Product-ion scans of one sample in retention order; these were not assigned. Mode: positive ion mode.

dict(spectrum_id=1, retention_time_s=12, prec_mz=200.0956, mzs=[79.0537,89.9391,90.9487,91.9532,100.9432,107.9517,108.9584,114.9737,117.9376,124.9999,125.9604,128.9499,131.9740,135.9450,146.9634,153.9568,158.9611,176.9820], intensities=[10,11,100,9,15,15,33,44,19,10,42,20,18,22,25,9,19,10])

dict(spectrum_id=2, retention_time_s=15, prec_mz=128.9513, mzs=[84.0816,86.9921,87.9930,88.9911,96.9883,100.0270,101.0231,102.0215,105.0040,105.9962,107.0015,110.0179,118.0347,119.0348,123.0144,124.0126,125.0123], intensities=[9,72,27,29,16,20,18,10,100,8,41,14,18,8,37,24,7])

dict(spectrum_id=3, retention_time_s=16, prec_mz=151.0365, mzs=[82.0141,83.0148,86.9936,100.0246,101.0243,105.0042,106.0027,107.0018,110.0119,118.0371,119.0360,123.0146,124.0166,128.0211,136.0492,141.0502,146.0318,147.0335], intensities=[34,4,77,58,4,100,4,5,4,29,4,95,8,49,4,4,15,7])

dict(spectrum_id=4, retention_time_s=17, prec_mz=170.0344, mzs=[80.9502,81.0582,82.0149,95.0581,96.0700,101.0211,106.0697,118.0398,119.0342,120.0300,124.0852,124.1115,134.0615,137.0412,138.0273,141.0005,147.0252,152.0706], intensities=[12,14,12,10,16,37,19,11,11,11,19,14,100,27,11,14,17,18])

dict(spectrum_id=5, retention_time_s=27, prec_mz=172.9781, mzs=[82.0120,84.9605,85.9670,90.9487,97.9719,99.0057,102.9703,113.9659,116.9675,118.0354,120.9555,122.0226,126.9250,128.9513,136.9532,138.9924,146.9640,156.9727], intensities=[11,100,18,28,25,14,23,16,11,11,11,13,13,22,42,40,26,12])

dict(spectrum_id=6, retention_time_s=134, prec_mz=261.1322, mzs=[80.0566,84.0818,85.0254,86.0931,90.9481,91.0560,107.0061,116.0620,119.0871,123.0855,129.0686,129.1446,147.0707,159.0887,192.0961,203.0787,237.0619,261.1315], intensities=[12,56,14,16,15,19,14,11,11,13,18,13,11,16,14,13,12,100])

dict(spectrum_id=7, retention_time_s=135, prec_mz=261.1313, mzs=[82.0654,84.0819,85.0472,86.0989,96.0662,106.0657,107.0466,107.0695,110.0716,114.0557,125.0597,138.0202,167.0404,179.0699,181.1211,199.0939,242.9978,261.1318], intensities=[11,18,11,11,13,15,11,13,9,10,9,9,9,11,9,8,8,100])

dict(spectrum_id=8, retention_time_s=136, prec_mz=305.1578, mzs=[95.0505,95.0863,97.0669,107.0504,108.0803,110.0697,119.0601,120.0775,129.1043,131.0219,139.0517,157.0778,163.0695,195.0587,201.7982,219.0770,225.9734,305.1594], intensities=[16,12,10,16,17,14,11,11,16,11,10,17,12,10,10,12,14,100])

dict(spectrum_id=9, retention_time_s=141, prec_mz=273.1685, mzs=[79.0044,81.0713,85.0337,90.9477,93.0702,107.0492,107.0857,111.0461,119.0585,119.0858,123.0794,130.0480,133.0356,137.0955,167.1057,179.0032,180.0753,273.1717], intensities=[12,22,10,14,9,16,15,13,8,11,23,11,10,8,12,10,9,100])

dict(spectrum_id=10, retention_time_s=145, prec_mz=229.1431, mzs=[81.0324,81.0684,85.0683,101.0594,105.0702,117.0698,118.9431,133.0827,135.0836,136.0845,145.1084,149.9955,176.1212,182.1544,183.1199,194.0426,211.1165,229.1392], intensities=[8,10,11,8,8,8,14,8,8,16,8,9,10,9,7,7,9,100])

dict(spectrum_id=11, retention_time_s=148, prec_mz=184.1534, mzs=[85.0657,91.0050,93.0680,100.0733,105.0698,107.0484,111.0774,113.0596,113.9638,116.9735,118.9623,122.9772,151.0298,156.1387,157.0299,157.1435,168.0754,184.1511], intensities=[30,12,11,13,26,15,14,12,14,16,16,17,12,100,18,11,16,13])

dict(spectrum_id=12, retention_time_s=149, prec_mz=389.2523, mzs=[79.0543,81.0364,95.0882,97.0650,105.0706,109.0989,111.0807,119.0865,143.0827,153.0901,159.1162,178.1237,183.0997,205.1320,206.1396,333.1271,387.2291,389.2520], intensities=[25,23,17,31,18,15,13,13,16,13,15,27,12,96,22,17,31,100])

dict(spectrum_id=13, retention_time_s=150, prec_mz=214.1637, mzs=[77.0073,79.0202,81.0680,95.0140,95.0503,95.0833,96.0179,102.9697,105.0729,107.0512,108.9965,109.1013,123.0818,146.1085,159.9693,173.1367,191.1451,197.1545], intensities=[16,100,16,15,12,23,13,16,15,14,12,28,13,13,13,19,36,15])

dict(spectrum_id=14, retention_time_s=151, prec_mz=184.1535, mzs=[81.0700,82.0724,85.0643,93.0697,95.0187,95.0831,96.0797,118.9725,119.0836,123.0791,123.1234,124.9545,135.0505,136.9531,143.0841,156.1385,170.1120,184.1536], intensities=[23,21,52,17,21,40,23,17,25,44,24,17,22,19,22,100,22,35])

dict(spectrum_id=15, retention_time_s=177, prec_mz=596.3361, mzs=[86.0967,87.1000,98.9846,104.1072,125.0005,184.0748,185.0775], intensities=[43,4,4,3,41,100,5])

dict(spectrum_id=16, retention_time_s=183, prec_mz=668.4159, mzs=[86.0966,104.1078,125.0002,184.0751,185.0776], intensities=[30,3,32,100,8])

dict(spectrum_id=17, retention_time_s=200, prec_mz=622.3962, mzs=[86.0966,98.9846,104.1083,125.0002,184.0741,185.0763], intensities=[35,4,3,38,100,6])

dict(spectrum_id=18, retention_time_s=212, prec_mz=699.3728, mzs=[81.0703,85.1011,86.0964,98.9850,104.1072,125.0000,143.0109,184.0750,185.0778,439.3454,440.3532], intensities=[4,5,31,6,3,23,3,100,5,14,4])

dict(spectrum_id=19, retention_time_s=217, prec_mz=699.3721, mzs=[81.0708,85.1024,86.0966,99.0439,104.1082,125.0008,184.0743,439.3422,440.3466], intensities=[4,3,23,5,4,21,100,14,4])

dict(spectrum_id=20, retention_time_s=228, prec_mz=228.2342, mzs=[79.0548,81.0721,92.9480,95.0856,97.0655,106.9658,117.9900,118.9701,120.9642,125.9820,127.0797,131.0843,132.0086,132.9980,153.0199,158.0238,211.2256,228.2365], intensities=[16,23,9,11,13,9,21,12,9,9,12,10,15,13,11,11,12,100])

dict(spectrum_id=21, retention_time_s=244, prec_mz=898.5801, mzs=[86.0968,125.0009,184.0746,185.0780], intensities=[20,13,100,5])

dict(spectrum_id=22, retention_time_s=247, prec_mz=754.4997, mzs=[86.0966,125.0010,184.0746,185.0773,754.5027], intensities=[23,19,100,6,4])

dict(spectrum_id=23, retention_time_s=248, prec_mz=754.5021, mzs=[86.0964,95.0858,124.9999,184.0745,185.0785,754.5081], intensities=[27,4,20,100,5,5])

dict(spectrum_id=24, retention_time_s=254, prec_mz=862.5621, mzs=[86.0965,125.0005,184.0744,185.0776], intensities=[19,13,100,6])

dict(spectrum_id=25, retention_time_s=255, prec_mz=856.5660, mzs=[86.0964,125.0005,184.0740,185.0770], intensities=[18,16,100,6])

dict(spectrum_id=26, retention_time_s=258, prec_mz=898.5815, mzs=[86.0965,125.0002,184.0741,185.0770], intensities=[17,13,100,5])

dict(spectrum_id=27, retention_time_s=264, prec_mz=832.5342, mzs=[86.0969,125.0012,184.0745,185.0784], intensities=[18,12,100,4])

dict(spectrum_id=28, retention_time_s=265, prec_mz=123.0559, mzs=[78.0336,80.0490,84.0564,95.0614,96.0436,101.9495,106.0283,107.0599,109.9452,116.9520,116.9696,123.0575], intensities=[6,100,5,9,41,5,11,3,5,4,6,86])

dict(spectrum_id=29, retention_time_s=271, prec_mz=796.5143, mzs=[86.0965,125.0005,184.0748,185.0773], intensities=[19,13,100,8])

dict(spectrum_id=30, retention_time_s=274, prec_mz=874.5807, mzs=[86.0967,124.9999,184.0744,185.0773], intensities=[20,11,100,6])

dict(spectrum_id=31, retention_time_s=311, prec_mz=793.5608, mzs=[79.0542,81.0702,86.0965,93.0701,95.0861,125.0000,184.0742,185.0769,648.5071], intensities=[3,6,21,3,4,16,100,6,5])

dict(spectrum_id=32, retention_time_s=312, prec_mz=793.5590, mzs=[79.0547,81.0694,86.0968,91.0549,93.0705,95.0863,119.0862,125.0004,184.0747,185.0777,648.5094,649.5130], intensities=[5,5,24,4,4,4,3,19,100,5,7,5])

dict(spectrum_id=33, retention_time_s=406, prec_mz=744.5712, mzs=[81.0701,86.0962,95.0854,125.0002,184.0743,185.0775,603.5359,604.5422], intensities=[6,25,5,21,100,6,8,3])

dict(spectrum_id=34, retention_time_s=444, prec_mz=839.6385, mzs=[86.0968,125.0007,184.0749,185.0791], intensities=[21,19,100,7])

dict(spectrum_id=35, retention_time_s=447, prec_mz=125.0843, mzs=[83.0608,107.0588,110.0841,125.0857], intensities=[64,9,24,100])

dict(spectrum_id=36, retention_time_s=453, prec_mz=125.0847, mzs=[83.0306,83.0598,84.0564,107.0609], intensities=[46,100,31,23])

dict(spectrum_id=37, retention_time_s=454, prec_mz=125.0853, mzs=[79.0376,83.0613,96.0438,107.0605,125.0822], intensities=[23,100,21,36,63])

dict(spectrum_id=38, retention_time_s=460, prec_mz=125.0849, mzs=[83.0595,107.0617,125.0844], intensities=[44,23,100])

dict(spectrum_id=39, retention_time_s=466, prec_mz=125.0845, mzs=[81.0694,107.0601,108.0623], intensities=[100,57,63])

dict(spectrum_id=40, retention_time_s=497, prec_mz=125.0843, mzs=[80.0499,83.0584,84.0439,107.0582,125.0821], intensities=[18,100,23,52,30])

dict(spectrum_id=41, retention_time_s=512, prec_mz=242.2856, mzs=[77.0054,111.0457,113.0160,145.1034,162.1057,196.1178,215.1027], intensities=[87,80,72,100,77,69,51])

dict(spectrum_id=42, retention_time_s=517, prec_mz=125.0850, mzs=[79.0333,80.0497,83.0617,84.0585,84.0813,107.0690,125.0840], intensities=[38,26,100,36,52,42,100])

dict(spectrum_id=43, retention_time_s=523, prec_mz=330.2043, mzs=[83.0604,107.0581,108.0439,124.0886,125.0906,126.0735,145.0779,148.0852,149.0687,150.0735,165.1123,166.0991,167.1108,189.1103,206.1350,207.1253,273.1257,328.2106], intensities=[8,27,14,100,7,11,8,9,12,17,44,13,9,20,8,61,12,11])

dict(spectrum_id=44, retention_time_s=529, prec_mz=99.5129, mzs=[74.9268,74.9416,82.9568,87.9411,88.0045,89.0004,92.9476,97.0101,97.0599,98.0096], intensities=[3,11,4,5,12,4,21,100,4,21])

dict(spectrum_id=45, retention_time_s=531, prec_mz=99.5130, mzs=[74.9367,84.9437,88.0058,89.0036,92.9489,95.0034,96.0082,96.9717,97.0125,98.0080], intensities=[18,8,57,12,65,11,10,6,100,21])

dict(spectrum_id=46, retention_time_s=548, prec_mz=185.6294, mzs=[76.9531,84.9599,89.9402,90.9492,93.9570,102.9692,107.0616,116.9725,117.9789,118.9433,118.9660,124.0870,125.9594,127.9775,134.9805,143.9594,145.9850,180.0140], intensities=[29,92,16,15,25,15,19,100,42,29,29,14,23,16,14,16,14,16])

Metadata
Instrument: maXis
Run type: pooled QC
Title: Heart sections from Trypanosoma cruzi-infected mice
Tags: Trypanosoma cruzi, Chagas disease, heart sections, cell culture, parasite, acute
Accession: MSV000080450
